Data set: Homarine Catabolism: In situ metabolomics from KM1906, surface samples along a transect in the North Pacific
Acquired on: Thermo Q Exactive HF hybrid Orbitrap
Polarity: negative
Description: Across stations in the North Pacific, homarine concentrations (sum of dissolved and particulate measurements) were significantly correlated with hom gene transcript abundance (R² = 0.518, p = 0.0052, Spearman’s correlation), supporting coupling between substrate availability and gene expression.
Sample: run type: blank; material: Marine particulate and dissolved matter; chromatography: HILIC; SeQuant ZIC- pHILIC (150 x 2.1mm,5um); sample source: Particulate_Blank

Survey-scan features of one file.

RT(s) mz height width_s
1283 123.901 4.0e4 7
1283 310.898 4.0e4 6
1284 117.928 5.3e4 16
1284 195.905 4.9e4 17
1285 196.062 4.7e4 12
1288 258.944 5.5e4 14
1288 258.921 3.9e4 23
1288 123.551 4.1e4 28
1290 153.030 5.1e4 9
1290 203.936 4.5e4 6
1290 165.041 4.2e4 11
1290 283.630 3.8e4 15
1291 93.017 6.0e4 16
1291 195.947 5.3e4 4
1291 92.974 4.5e4 12
1294 92.966 5.3e4 50
1295 97.040 1.9e5 29
1295 126.030 6.2e4 22
1295 141.030 5.9e4 9
1295 119.060 5.5e4 7
1295 100.003 4.6e4 5
1295 156.939 4.3e4 5
1295 101.034 4.1e4 5
1296 115.075 2.6e5 38
1296 75.008 1.4e5 22
1296 115.003 5.2e4 31
1296 135.019 4.5e4 11
1297 94.004 1.2e5 5
1297 76.003 6.8e4 7
1297 200.094 6.7e4 7
1297 165.041 6.6e4 8
1297 123.030 5.5e4 9
1297 116.034 5.5e4 6
1297 250.922 5.0e4 14
1297 158.035 4.4e4 9
1298 203.093 6.1e4 15
1299 155.045 6.5e4 9
1299 169.051 5.1e4 6
1299 156.056 4.8e4 14
1299 157.997 4.7e4 14
1299 168.948 4.6e4 13
1299 159.030 4.6e4 9
1299 143.035 4.4e4 6
1300 117.091 6.7e4 50
1300 194.970 5.6e4 13
1300 157.000 4.6e4 16
1301 108.019 3.1e5 15
1301 177.041 8.5e4 8
1301 158.046 8.4e4 14
1301 112.039 8.0e4 11
1301 162.030 6.7e4 18
1301 154.061 6.4e4 14
1301 225.089 5.6e4 14
1301 180.077 5.3e4 13
1301 168.041 5.3e4 7
1301 100.003 4.9e4 4
1301 105.935 4.6e4 18
1301 229.084 4.6e4 9
1302 203.057 4.2e4 9
1302 264.943 4.2e4 6
1304 220.944 5.5e4 6
1304 230.967 5.2e4 11
1304 123.508 3.9e4 8
1305 93.017 6.0e4 10
1305 196.946 4.4e4 9
1305 158.016 4.0e4 5
1306 212.134 5.6e4 8
1308 166.952 5.9e4 5
1309 135.019 5.4e4 5
1310 146.054 7.2e4 20
1310 174.954 6.6e4 15
1310 227.057 5.6e4 42
1310 88.003 4.9e4 8
1310 218.068 4.2e4 8
1311 214.081 2.9e5 34
1311 107.037 5.3e4 8
1312 61.036 5.1e4 10
1312 238.949 4.2e4 9
1313 123.030 7.2e4 7
1313 134.986 4.4e4 9
1315 220.944 6.5e4 4
1316 227.261 7.8e4 27
1316 71.013 6.6e4 10
1316 80.916 5.6e4 8
